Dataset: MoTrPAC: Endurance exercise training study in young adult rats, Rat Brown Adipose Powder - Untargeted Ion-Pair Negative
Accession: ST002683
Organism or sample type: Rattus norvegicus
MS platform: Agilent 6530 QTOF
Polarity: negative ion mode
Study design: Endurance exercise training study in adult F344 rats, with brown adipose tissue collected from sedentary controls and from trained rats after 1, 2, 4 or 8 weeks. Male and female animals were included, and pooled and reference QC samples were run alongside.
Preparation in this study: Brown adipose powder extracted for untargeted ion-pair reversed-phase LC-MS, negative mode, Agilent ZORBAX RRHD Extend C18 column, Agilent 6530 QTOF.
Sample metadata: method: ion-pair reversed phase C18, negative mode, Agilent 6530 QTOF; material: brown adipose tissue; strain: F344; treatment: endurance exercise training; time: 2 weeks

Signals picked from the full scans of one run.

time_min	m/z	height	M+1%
7.17	906.136	3.2e3	-
7.17	778.044	2.2e3	-
7.17	293.176	2.0e3	-
7.19	1013.634	4.2e3	-
7.19	468.130	4.0e3	-
7.19	963.156	3.0e3	46
7.19	951.608	2.8e3	43
7.19	681.077	2.3e3	-
7.20	601.581	8.3e3	50
7.20	356.060	6.1e3	18
7.20	982.153	3.6e3	44
7.20	408.013	3.3e3	-
7.20	60.268	3.1e3	-
7.20	99.118	2.2e3	-
7.24	1006.151	5.2e3	-
7.24	551.044	2.2e3	-
7.24	960.594	2.2e3	96
7.25	1012.632	1.0e4	82
7.25	576.031	8.3e3	31
7.25	638.025	7.8e3	-
7.25	1015.639	7.6e3	109
7.25	954.615	5.8e3	72
7.25	603.049	4.5e3	-
7.25	1064.624	3.9e3	79
7.25	559.028	3.7e3	-
7.25	1023.622	3.1e3	86
7.25	962.600	3.0e3	80
7.25	952.112	2.9e3	-
7.25	699.081	2.8e3	-
7.25	620.053	2.7e3	-
7.25	718.022	2.2e3	-
7.27	782.060	8.4e3	28
7.27	793.172	6.3e3	36
7.27	820.091	3.5e3	-
7.27	119.948	3.3e3	-
7.27	726.042	3.0e3	41
7.27	772.099	2.9e3	-
7.27	655.995	2.4e3	-
7.27	804.043	2.2e3	-
7.27	800.026	2.2e3	-
7.27	842.070	2.2e3	-
7.27	766.086	2.2e3	-
7.29	1108.112	2.3e3	-
7.30	692.112	3.9e3	-
7.30	300.010	2.3e3	-
7.30	1023.100	2.2e3	-
7.32	1007.135	9.4e3	39
7.32	301.982	2.8e3	-
7.32	237.952	2.7e3	-
7.32	465.988	2.2e3	-
7.34	219.979	7.1e3	-
7.34	407.022	6.8e3	31
7.34	344.026	4.0e3	-
7.34	319.954	2.9e3	-
7.34	420.017	2.9e3	-
7.34	215.922	2.3e3	-
7.34	507.974	2.3e3	-
7.34	523.995	2.1e3	-
7.34	582.072	2.1e3	-
7.35	404.048	7.0e3	-
7.35	143.992	6.5e3	-
7.35	645.095	3.2e3	-
7.35	429.007	2.8e3	-
7.35	383.984	2.6e3	-
7.35	508.030	2.3e3	-
7.35	222.953	2.1e3	-
7.37	426.029	4.2e3	-
7.37	421.971	3.7e3	-
7.37	358.950	3.5e3	-
7.37	425.973	3.0e3	-
7.37	511.014	2.2e3	-
7.39	99.926	4.2e3	-
7.39	580.987	3.6e3	39
7.39	343.998	3.0e3	-
7.39	382.014	2.6e3	-
7.39	432.980	2.6e3	-
7.39	258.991	2.5e3	-
7.39	464.984	2.4e3	-
7.39	540.968	2.3e3	-
7.39	502.015	2.2e3	-
7.40	340.996	8.6e3	-
7.40	505.001	8.5e3	-
7.40	463.012	7.9e3	-
7.40	480.986	6.1e3	26
7.40	316.980	5.9e3	-
7.40	498.985	5.7e3	22
7.40	392.965	3.8e3	-
7.40	176.989	3.7e3	-
7.40	516.957	3.6e3	-
7.40	416.981	3.6e3	-
7.40	434.950	3.4e3	43
7.40	556.968	2.9e3	-
7.40	347.012	2.9e3	-
7.40	356.995	2.7e3	-
7.40	598.959	2.7e3	-
7.40	546.988	2.5e3	-
7.40	539.000	2.4e3	-
7.40	510.998	2.3e3	-
7.40	520.989	2.1e3	-
7.40	544.945	2.1e3	-
